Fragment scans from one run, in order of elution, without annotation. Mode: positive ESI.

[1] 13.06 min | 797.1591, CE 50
dominant (> 40 %)	476.4342

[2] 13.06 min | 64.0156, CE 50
dominant (> 40 %)	46.0390, 50.3688

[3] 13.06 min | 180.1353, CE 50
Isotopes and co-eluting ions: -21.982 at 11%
dominant (> 40 %)	61.0590, 73.0752, 74.0787, 180.1361
intermediate (10–40 %)	96.8534, 143.0514

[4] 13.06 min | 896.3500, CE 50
dominant (> 40 %)	110.0710
intermediate (10–40 %)	120.0805, 129.1024, 328.1057

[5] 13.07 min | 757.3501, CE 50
dominant (> 40 %)	757.1443, 796.3262, 825.3146, 1693.8229

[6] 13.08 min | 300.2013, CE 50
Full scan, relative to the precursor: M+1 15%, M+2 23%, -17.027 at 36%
dominant (> 40 %)	54.4970, 78.8356, 89.0598, 115.2591, 132.1360, 172.4504, 185.0770, 191.5990

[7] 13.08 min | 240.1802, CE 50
dominant (> 40 %)	84.0264, 112.1298, 189.1034, 196.0963

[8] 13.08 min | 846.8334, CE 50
dominant (> 40 %)	110.0713
intermediate (10–40 %)	166.8260, 219.8309, 276.7709, 584.2033, 744.0826, 751.2414

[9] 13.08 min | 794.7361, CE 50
dominant (> 40 %)	93.2244, 114.6189, 161.3485, 179.0616

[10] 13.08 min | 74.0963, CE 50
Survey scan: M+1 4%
dominant (> 40 %)	74.0964
intermediate (10–40 %)	46.0651

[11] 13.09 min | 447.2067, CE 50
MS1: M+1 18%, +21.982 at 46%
dominant (> 40 %)	50.8963, 58.9207, 94.1240, 116.0248, 398.1212

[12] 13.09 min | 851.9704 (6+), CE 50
dominant (> 40 %)	2374.3357, 3374.8894, 4611.3779

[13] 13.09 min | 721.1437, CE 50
dominant (> 40 %)	106.4335, 110.0713, 117.8277, 194.1176, 311.2945

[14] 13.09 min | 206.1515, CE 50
dominant (> 40 %)	70.0651, 84.0808, 194.0508, 206.1522

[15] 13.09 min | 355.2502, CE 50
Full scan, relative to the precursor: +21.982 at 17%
dominant (> 40 %)	63.1207, 77.8192, 81.1742, 82.6012, 88.6655, 113.2525, 228.4276

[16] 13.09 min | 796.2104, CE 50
dominant (> 40 %)	91.9323, 104.5398, 112.0966, 141.7840, 149.4508, 228.4335

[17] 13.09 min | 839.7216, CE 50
dominant (> 40 %)	91.3463, 105.2492, 107.9366, 228.4361, 255.3862, 310.0973, 331.5496

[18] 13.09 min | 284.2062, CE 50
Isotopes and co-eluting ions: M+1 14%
dominant (> 40 %)	68.4874, 119.2934, 121.4829, 207.9215

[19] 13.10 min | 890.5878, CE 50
dominant (> 40 %)	455.8667, 533.9144, 612.8876, 637.5931, 767.4467, 890.5859

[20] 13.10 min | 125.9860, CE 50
dominant (> 40 %)	84.9597, 108.0449
intermediate (10–40 %)	88.4244

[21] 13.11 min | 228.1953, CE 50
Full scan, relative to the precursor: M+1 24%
dominant (> 40 %)	67.0541

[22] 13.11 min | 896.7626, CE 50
dominant (> 40 %)	110.0711
intermediate (10–40 %)	104.8690, 120.0812, 129.1026, 234.9705

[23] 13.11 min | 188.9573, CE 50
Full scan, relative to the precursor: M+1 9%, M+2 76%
dominant (> 40 %)	44.8857, 47.9279, 53.1089, 87.9903, 98.2996, 106.9051, 135.7890

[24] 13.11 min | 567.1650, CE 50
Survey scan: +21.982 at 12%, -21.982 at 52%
dominant (> 40 %)	97.0449, 149.0547, 269.1138, 354.3182, 439.7262, 492.7432

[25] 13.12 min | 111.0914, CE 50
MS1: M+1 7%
dominant (> 40 %)	111.0916
intermediate (10–40 %)	70.0651

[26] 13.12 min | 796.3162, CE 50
dominant (> 40 %)	89.8549, 110.0713, 389.6692

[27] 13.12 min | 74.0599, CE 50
dominant (> 40 %)	46.0651
minor (≤ 10 %)	74.0601

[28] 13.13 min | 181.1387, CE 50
dominant (> 40 %)	61.0589, 74.0784
intermediate (10–40 %)	121.0872, 135.1142, 181.1389
minor (≤ 10 %)	75.0625, 76.0942, 117.1036, 164.1122

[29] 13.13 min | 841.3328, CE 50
dominant (> 40 %)	552.4183, 625.3520, 654.3615, 731.6191

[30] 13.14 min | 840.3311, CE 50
dominant (> 40 %)	110.0711, 136.9894, 157.0078, 714.7480

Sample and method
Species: Homo sapiens (uninfected)
MS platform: Thermo Orbitrap Exploris 240
Time: 8 h
Material: red blood cells
Treatment: vehicle (DMSO)
Health: uninfected
Sample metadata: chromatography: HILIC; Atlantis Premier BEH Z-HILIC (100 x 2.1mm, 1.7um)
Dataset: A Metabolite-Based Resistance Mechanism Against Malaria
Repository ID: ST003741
